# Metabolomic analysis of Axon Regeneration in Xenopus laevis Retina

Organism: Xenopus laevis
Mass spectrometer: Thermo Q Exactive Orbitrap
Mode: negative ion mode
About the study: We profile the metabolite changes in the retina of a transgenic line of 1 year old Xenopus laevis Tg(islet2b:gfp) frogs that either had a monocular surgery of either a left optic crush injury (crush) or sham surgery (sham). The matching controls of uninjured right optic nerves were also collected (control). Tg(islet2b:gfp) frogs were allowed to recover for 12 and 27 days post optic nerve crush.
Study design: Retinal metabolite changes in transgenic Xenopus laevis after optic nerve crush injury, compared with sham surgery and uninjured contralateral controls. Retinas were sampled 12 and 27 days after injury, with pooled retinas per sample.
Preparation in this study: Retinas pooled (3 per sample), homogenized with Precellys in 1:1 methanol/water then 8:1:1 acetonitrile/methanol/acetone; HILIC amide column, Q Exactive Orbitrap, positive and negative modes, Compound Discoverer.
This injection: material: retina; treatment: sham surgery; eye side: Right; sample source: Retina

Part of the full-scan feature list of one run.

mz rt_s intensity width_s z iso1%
197.812 293 1.8e5 8 - -
156.056 293 1.7e5 9 - -
497.727 293 1.3e5 22 - -
194.924 293 1.1e5 10 - -
293.176 293 9.6e4 8 - -
267.848 293 6.3e4 15 - -
114.989 293 6.2e4 6 - -
142.981 293 5.6e4 9 - -
175.061 295 6.8e4 21 - -
191.931 296 7.6e4 15 - -
161.071 297 6.8e4 14 - -
108.901 298 1.8e5 10 - -
127.000 298 7.2e4 14 - -
126.880 299 2.8e5 5 - -
128.877 299 1.3e5 7 - -
228.994 299 1.3e5 6 - -
174.864 299 1.3e5 5 - -
125.899 299 1.2e5 6 - -
169.873 299 1.2e5 17 - -
206.013 299 1.1e5 13 - -
245.947 299 9.4e4 7 - -
91.095 299 8.1e4 14 - -
87.726 299 7.1e4 13 - -
299.974 299 6.5e4 7 - -
182.988 299 6.1e4 14 - -
70.603 299 2.0e4 10 - -
137.091 300 3.3e4 14 - -
244.096 301 2.3e5 5 - -
110.898 301 2.2e5 12 - -
182.896 301 1.9e5 7 - -
135.970 301 1.7e5 10 - -
217.030 301 1.4e5 5 - -
202.892 301 1.3e5 6 - -
256.060 301 1.3e5 6 - -
182.022 301 1.2e5 5 - -
264.136 301 1.1e5 12 - -
142.974 301 9.0e4 8 - -
120.928 301 9.0e4 13 - -
159.869 301 7.9e4 6 - -
165.021 301 6.2e4 8 - -
280.909 301 4.3e4 15 - -
90.518 302 6.1e4 6 - -
87.728 302 4.3e4 8 - -
286.854 303 5.1e4 14 - -
114.989 303 4.4e4 16 - -
196.947 305 1.5e5 9 - -
789.509 305 5.0e4 6 - -
206.944 305 3.3e4 10 - -
525.282 309 3.0e4 8 - -
254.125 311 2.4e5 14 - -
91.012 311 1.7e5 8 - -
262.120 311 1.1e5 4 - -
282.038 311 1.1e5 9 - -
161.045 311 8.8e4 7 - -
157.011 311 7.7e4 4 - -
296.883 311 7.7e4 5 - -
146.045 311 6.6e4 16 - -
274.890 311 6.1e4 15 - -
236.078 311 5.3e4 8 - -
298.151 311 5.1e4 15 - -
193.926 311 4.8e4 12 - -
310.115 311 4.7e4 8 - -
181.899 311 4.5e4 13 - -
421.227 311 4.5e4 5 - -
263.018 311 4.1e4 12 - -
136.107 311 4.0e4 7 - -
144.977 311 3.8e4 10 - -
91.491 311 2.8e4 8 - -
90.518 311 2.4e4 7 - -
91.025 312 2.3e5 6 - -
180.973 312 6.0e4 6 - -
224.077 312 5.6e4 9 - -
142.981 312 5.3e4 8 - -
186.918 312 3.9e4 12 - -
264.861 312 3.3e4 14 - -
160.022 312 2.9e4 7 - -
172.147 312 2.8e4 12 - -
135.912 312 2.5e4 9 - -
87.730 312 2.1e4 10 - -
115.020 312 1.5e4 9 - -
789.556 313 3.7e4 7 - -
160.843 313 3.0e4 8 - -
194.988 313 2.2e4 7 - -
182.896 315 2.7e5 4 - -
172.084 315 2.4e5 8 - -
293.050 315 2.3e5 7 - -
164.836 315 2.3e5 4 - -
125.899 315 2.1e5 9 - -
256.050 315 1.1e5 7 - -
126.880 315 1.1e5 5 - -
194.915 315 1.1e5 6 - -
381.161 315 9.2e4 8 - -
272.009 315 8.3e4 9 - -
172.092 315 8.3e4 7 - -
321.211 315 8.0e4 6 - -
128.877 315 7.5e4 8 - -
135.030 315 6.9e4 3 - -
165.001 315 5.8e4 6 - -
171.870 315 4.9e4 7 - -
328.128 315 3.7e4 7 - -
158.846 315 3.6e4 4 - -
178.977 315 2.8e4 6 - -
122.024 315 2.1e4 4 - -
159.066 315 1.8e4 5 - -
344.979 315 1.2e4 24 - -
90.979 317 9.2e4 5 - -
144.923 318 7.0e4 4 - -
127.039 319 1.1e4 6 - -
192.863 319 7.1e3 6 - -
270.880 320 9.7e3 8 - -
99.008 321 1.2e4 6 - -
184.019 321 1.2e4 5 - -
96.986 321 9.7e3 6 - -
194.924 321 9.3e3 8 - -
275.008 321 8.6e3 6 - -
137.091 321 7.3e3 9 - -
566.347 321 6.5e3 6 - -
183.889 321 4.9e3 8 - -
118.930 322 2.1e5 5 - -
172.867 322 2.0e5 5 - -
186.103 322 1.5e5 8 - -
189.931 322 9.4e4 7 - -
126.880 322 5.8e4 4 - -
135.970 322 4.3e4 6 - -
381.161 322 3.6e4 5 - -
161.842 322 3.4e4 5 - -
184.886 322 3.3e4 5 - -
194.915 322 2.5e4 6 - -
163.839 322 2.4e4 6 - -
156.056 322 1.9e4 5 - -
258.047 322 1.7e4 5 - -
386.075 322 1.6e4 7 - -
258.057 322 1.0e4 9 - -
172.027 322 8.6e3 19 - -
178.920 322 8.6e3 15 - -
251.115 322 8.5e3 6 - -
254.107 322 7.8e3 19 - -
240.064 322 7.5e3 8 - -
195.811 322 6.3e3 8 - -
214.897 322 6.1e3 3 - -
193.918 322 5.7e3 17 - -
218.960 322 5.2e3 7 - -
158.846 323 5.9e4 5 - -
166.833 323 2.7e4 6 - -
159.844 323 1.1e4 10 - -
257.819 323 7.5e3 7 - -
197.807 323 5.6e3 7 - -
130.874 323 5.1e3 8 - -
170.871 327 1.6e5 3 - -
189.931 327 7.8e4 5 - -
135.970 327 5.4e4 5 - -
90.999 327 3.6e4 4 - -
91.012 327 3.5e4 4 - -
91.005 327 3.0e4 4 - -
116.927 327 2.6e4 6 - -
91.006 327 2.5e4 7 - -
144.977 327 1.6e4 4 - -
162.902 327 1.6e4 5 - -
165.022 327 1.1e4 12 - -
270.092 327 1.1e4 9 - -
90.993 327 9.0e3 5 - -
183.920 327 7.9e3 9 - -
115.920 327 6.4e3 6 - -
115.014 327 4.6e3 7 - -
93.007 328 2.8e5 5 - -
136.861 328 2.6e5 4 - -
214.135 328 2.4e5 4 1 13
186.103 328 2.3e5 4 1 9
102.956 328 2.2e5 9 - -
200.119 328 1.9e5 5 1 10
155.873 328 1.6e5 4 - -
138.859 328 1.4e5 4 - -
256.050 328 1.4e5 4 1 10
125.899 328 1.2e5 4 1 5
182.896 328 1.2e5 4 1 8
137.008 328 1.1e5 4 - -
148.007 328 1.0e5 4 - -
381.161 328 1.0e5 4 1 15
173.084 328 9.8e4 5 - -
235.084 328 8.7e4 4 1 13
125.898 328 8.2e4 3 1 7
204.944 328 7.2e4 4 - -
250.112 328 6.9e4 5 - -
194.915 328 6.9e4 4 - -
196.947 328 6.8e4 5 - -
262.120 328 6.7e4 10 1 17
146.938 328 6.1e4 5 - -
126.880 328 6.1e4 4 - -
236.096 328 6.0e4 4 1 14
293.050 328 5.9e4 5 1 9
222.080 328 5.9e4 4 1 14
157.872 328 5.8e4 4 - -
232.109 328 5.8e4 4 - -
182.022 328 5.7e4 5 - -
179.902 328 5.5e4 5 - -
206.013 328 5.2e4 4 - -
91.011 328 4.4e4 4 - -
223.050 328 4.2e4 9 - -
258.916 328 4.1e4 5 - -
260.141 328 4.0e4 4 - -
246.125 328 4.0e4 4 - -
221.800 328 3.9e4 4 - -
192.051 328 3.8e4 4 - -
223.798 328 3.4e4 4 - -
90.994 328 3.4e4 6 - -
245.043 328 3.3e4 4 - -
157.870 328 3.2e4 4 - -
186.918 328 3.1e4 4 - -
391.189 328 3.0e4 4 - -
114.989 328 3.0e4 4 - -
264.136 328 2.9e4 4 - -
228.994 328 2.9e4 10 - -
100.003 328 2.8e4 4 - -
156.056 328 2.6e4 3 - -
181.899 328 2.6e4 4 - -
254.125 328 2.5e4 17 - -
252.109 328 2.4e4 4 - -
421.227 328 2.4e4 5 - -
248.887 328 2.3e4 5 - -
71.013 328 2.3e4 4 - -
188.933 328 2.2e4 4 - -
321.211 328 2.2e4 4 - -
328.128 328 2.1e4 5 - -
159.869 328 2.1e4 5 - -
225.796 328 2.1e4 5 - -
209.061 328 2.0e4 4 - -
94.924 328 2.0e4 9 - -
178.904 328 1.9e4 4 - -
386.075 328 1.9e4 5 - -
184.019 328 1.8e4 6 - -
129.975 328 1.8e4 10 - -
263.018 328 1.7e4 6 - -
219.090 328 1.7e4 5 - -
165.001 328 1.7e4 4 - -
231.071 328 1.5e4 5 - -
307.961 328 1.5e4 5 - -
314.113 328 1.5e4 4 - -
300.097 328 1.4e4 7 - -
266.088 328 1.4e4 4 - -
176.817 328 1.4e4 5 - -
194.103 328 1.4e4 5 - -
300.032 328 1.4e4 9 - -
160.954 328 1.4e4 4 - -
161.045 328 1.3e4 5 - -
280.909 328 1.3e4 5 - -
142.974 328 1.2e4 5 - -
345.184 328 1.2e4 12 - -
90.990 328 1.2e4 7 - -
247.890 328 1.2e4 9 - -
173.868 328 1.2e4 3 - -
161.025 328 1.1e4 5 - -
164.899 328 1.1e4 12 - -
196.912 328 1.1e4 5 - -
293.090 328 1.0e4 4 - -
160.061 328 9.6e3 3 - -
150.925 328 9.6e3 6 - -
176.889 328 8.9e3 5 - -
250.884 328 8.6e3 8 - -
294.982 328 8.5e3 5 - -
342.878 328 8.3e3 4 - -
325.185 328 8.3e3 8 - -
298.151 328 8.0e3 6 - -
336.078 328 7.9e3 12 - -
188.915 328 7.7e3 7 - -
418.081 328 7.7e3 9 - -
115.020 328 7.6e3 6 - -
153.991 328 7.6e3 10 - -
197.940 328 6.7e3 8 - -
87.720 328 6.6e3 7 - -
187.024 328 6.0e3 9 - -
789.481 328 5.9e3 12 - -
299.973 328 5.3e3 13 - -
332.123 328 4.9e3 9 - -
312.973 328 4.8e3 8 - -
188.971 328 4.7e3 13 - -
119.946 328 4.7e3 16 - -
110.024 328 4.5e3 8 - -
218.963 329 2.8e4 4 - -
208.934 329 1.7e4 4 - -
525.282 329 8.3e3 9 - -
220.049 329 6.7e3 10 - -
283.945 329 6.2e3 12 - -
91.011 332 1.9e4 5 - -
162.912 332 8.6e3 8 - -
79.956 332 4.5e3 15 - -
789.492 333 5.0e3 7 - -
180.973 334 2.8e5 5 - -
123.901 334 2.8e5 4 - -
190.928 334 2.4e5 5 - -
231.082 334 1.8e5 14 - -
179.056 334 1.6e5 16 1 6
125.899 334 1.3e5 4 - -
221.053 334 1.3e5 9 - -
138.859 334 1.1e5 4 - -
157.011 334 1.0e5 15 1 3
125.898 334 9.4e4 4 - -
127.000 334 6.2e4 8 - -
172.091 334 5.1e4 10 - -
135.970 334 4.3e4 5 - -
127.896 334 4.0e4 4 - -
282.038 334 3.9e4 9 - -
264.935 334 3.8e4 9 - -
119.034 334 3.3e4 4 - -
181.965 334 2.8e4 9 - -
218.963 334 2.8e4 20 - -
255.072 334 2.6e4 9 1 12
150.941 334 1.9e4 8 - -
128.034 334 1.9e4 6 - -
172.092 334 1.8e4 5 - -
257.919 334 1.8e4 5 - -
254.906 334 1.7e4 9 - -
230.078 334 1.4e4 10 - -
105.959 334 1.4e4 5 - -
146.982 334 1.4e4 17 - -
187.041 334 1.3e4 9 - -
299.070 334 1.3e4 5 - -
299.099 334 1.2e4 6 - -
178.815 334 1.2e4 5 - -
326.904 334 1.2e4 12 - -
239.077 334 1.2e4 9 - -
172.094 334 1.2e4 10 - -
222.790 334 1.1e4 5 - -
224.803 334 1.0e4 9 - -
160.915 334 9.4e3 10 - -
101.023 334 9.2e3 9 - -
247.041 334 8.0e3 10 - -
272.932 334 7.9e3 10 - -
322.893 334 7.9e3 13 - -
200.069 334 7.8e3 8 - -
256.903 334 7.6e3 5 - -
110.999 334 7.5e3 13 - -
242.944 334 7.1e3 18 - -
125.006 334 7.0e3 8 - -
172.095 334 6.9e3 8 - -
118.004 334 6.9e3 13 - -
172.148 334 6.8e3 13 - -
201.038 334 6.7e3 5 - -
158.072 334 6.4e3 5 - -
316.875 334 6.2e3 5 - -
293.974 334 6.1e3 7 - -
116.971 334 5.9e3 5 - -
144.893 334 5.7e3 10 - -
317.941 334 5.4e3 10 - -
325.907 334 5.3e3 9 - -
215.892 334 5.1e3 6 - -
224.788 334 4.3e3 6 - -
185.076 335 3.8e4 12 - -
112.987 336 9.1e3 14 - -
269.088 339 9.7e4 16 - -
186.103 339 9.3e4 4 - -
173.084 339 4.9e4 6 - -
254.763 339 1.5e4 5 - -
304.071 339 1.2e4 4 - -
227.066 339 9.5e3 10 - -
228.903 339 8.1e3 15 - -
296.891 339 5.1e3 8 - -
210.098 339 5.0e3 15 - -
224.789 339 4.4e3 5 - -
89.023 340 2.7e5 5 - -
123.901 340 2.2e5 4 - -
128.959 340 1.7e5 4 - -
248.961 340 1.2e5 5 1 7
191.994 340 9.4e4 10 1 3
138.859 340 7.2e4 5 - -
170.944 340 6.6e4 5 - -
127.000 340 5.8e4 7 - -
180.899 340 5.0e4 7 - -
316.948 340 4.8e4 4 - -
160.841 340 4.7e4 4 - -
162.838 340 4.4e4 3 - -
238.932 340 4.3e4 5 - -
258.916 340 3.8e4 3 - -
221.800 340 3.3e4 4 - -
259.983 340 3.2e4 5 - -
135.970 340 2.8e4 3 - -
275.108 340 2.5e4 13 - -
332.922 340 2.4e4 4 - -
181.965 340 2.2e4 4 - -
223.798 340 2.1e4 5 - -
172.941 340 2.1e4 16 - -
306.919 340 1.9e4 5 - -
116.927 340 1.8e4 3 - -
240.929 340 1.7e4 5 - -
384.936 340 1.5e4 6 - -
254.906 340 1.4e4 5 - -
262.976 340 1.4e4 10 - -
330.964 340 1.3e4 5 - -
326.904 340 1.3e4 6 - -
327.970 340 1.2e4 5 - -
165.000 340 1.2e4 5 - -
183.962 340 1.0e4 5 - -
249.954 340 9.0e3 13 - -
374.907 340 8.8e3 4 - -
230.900 340 7.6e3 12 - -
308.917 340 7.2e3 7 - -
135.019 340 6.6e3 4 - -
152.938 340 6.4e3 5 - -
452.924 340 6.3e3 5 - -
207.051 340 5.9e3 5 - -
167.065 340 5.9e3 12 - -
